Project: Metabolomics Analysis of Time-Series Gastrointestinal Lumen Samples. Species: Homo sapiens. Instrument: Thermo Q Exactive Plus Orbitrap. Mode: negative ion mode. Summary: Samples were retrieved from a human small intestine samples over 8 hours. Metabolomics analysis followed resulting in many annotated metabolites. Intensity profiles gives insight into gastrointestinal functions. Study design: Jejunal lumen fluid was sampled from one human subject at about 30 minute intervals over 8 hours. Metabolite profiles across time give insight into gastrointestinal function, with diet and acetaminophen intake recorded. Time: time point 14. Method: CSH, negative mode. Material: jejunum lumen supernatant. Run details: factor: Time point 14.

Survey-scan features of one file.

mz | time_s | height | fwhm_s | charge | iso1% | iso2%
215.0812 | 375 | 1.1e5 | 5 | - | - | -
139.0055 | 376 | 4.0e5 | 8 | - | - | -
292.9450 | 376 | 1.0e5 | 19 | - | - | -
215.0033 | 377 | 3.3e5 | 49 | - | - | -
212.0381 | 377 | 1.4e5 | 4 | - | - | -
242.9845 | 377 | 1.0e5 | 3 | - | - | -
139.0055 | 377 | 4.3e5 | 6 | - | - | -
288.9078 | 377 | 2.4e5 | 7 | - | - | -
220.0190 | 377 | 1.7e5 | 8 | - | - | -
212.0415 | 378 | 1.1e5 | 3 | - | - | -
212.9264 | 378 | 3.0e5 | 3 | - | - | -
211.2260 | 378 | 2.3e5 | 4 | - | - | -
213.0216 | 378 | 1.5e5 | 7 | - | - | -
256.0821 | 378 | 1.1e5 | 4 | - | - | -
212.0450 | 378 | 1.1e5 | 3 | - | - | -
409.4038 | 378 | 5.2e5 | 3 | 1 | 27 | -
625.5034 | 378 | 3.3e5 | 3 | - | - | -
234.9198 | 378 | 2.4e5 | 23 | - | - | -
232.9781 | 378 | 1.9e5 | 11 | - | - | -
394.2618 | 378 | 1.8e5 | 4 | - | - | -
603.4571 | 378 | 1.2e5 | 2 | - | - | -
369.2393 | 379 | 7.9e5 | 14 | 1 | 27 | -
800.5404 | 379 | 6.8e5 | 4 | 1 | 49 | -
481.3290 | 379 | 6.3e5 | 13 | 1 | 39 | 33
210.9304 | 379 | 3.3e5 | 24 | - | - | -
445.2201 | 379 | 3.3e5 | 12 | 1 | 19 | 57
311.1677 | 379 | 2.7e5 | 14 | - | - | -
262.0201 | 379 | 2.2e5 | 7 | - | - | -
601.4588 | 379 | 2.0e5 | 3 | - | - | -
786.5251 | 379 | 1.8e5 | 3 | - | - | -
882.5430 | 379 | 1.7e5 | 2 | 1 | 40 | -
409.2434 | 379 | 1.2e5 | 6 | - | - | -
868.5293 | 379 | 1.2e5 | 3 | - | - | -
264.0156 | 379 | 1.1e5 | 5 | - | - | -
212.1267 | 379 | 7.9e5 | 3 | - | - | -
208.9335 | 379 | 5.9e5 | 25 | - | - | -
286.9109 | 379 | 3.7e5 | 23 | - | - | -
439.2821 | 379 | 2.4e5 | 12 | - | - | -
116.9269 | 379 | 1.5e5 | 8 | - | - | -
269.2479 | 379 | 1.1e5 | 5 | - | - | -
